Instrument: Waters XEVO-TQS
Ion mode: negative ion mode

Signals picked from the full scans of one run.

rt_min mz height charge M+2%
1.77 228.199 7.4e6 - -
1.77 228.263 5.7e6 - -
1.77 228.327 4.1e6 - -
1.77 147.962 3.2e6 - -
1.77 148.218 2.9e6 - -
1.77 147.834 2.7e6 - -
1.77 148.090 2.6e6 - -
1.77 147.642 2.3e6 - -
1.77 147.898 2.0e6 - -
1.77 148.346 1.7e6 - -
1.77 213.087 1.6e6 - -
1.77 228.903 1.6e6 - -
1.77 229.800 1.5e6 - -
1.77 313.169 1.4e6 - -
1.77 229.928 1.4e6 - -
1.77 229.288 1.2e6 - -
1.77 172.745 1.2e6 - -
1.77 228.647 1.1e6 - -
1.80 95.257 1.9e6 - -
1.80 229.736 1.5e6 - -
1.80 190.995 1.1e6 - -
1.80 61.058 1.1e6 - -
1.84 95.065 2.2e6 - -
1.84 339.293 1.9e6 - -
1.84 147.578 1.5e6 - -
1.84 255.221 1.4e6 - -
1.84 272.766 1.3e6 - -
1.84 228.839 8.8e5 - -
1.87 212.639 1.6e6 - -
1.87 190.867 7.8e5 - -
1.90 94.489 1.1e6 - -
1.90 232.745 1.0e6 - -
1.94 206.619 2.0e6 - -
1.94 311.120 1.5e6 - -
1.94 207.132 1.3e6 - -
1.97 169.222 3.2e6 - -
1.97 169.094 2.3e6 - -
1.97 207.196 2.0e6 - -
1.97 325.591 2.0e6 - -
1.97 212.831 1.5e6 - -
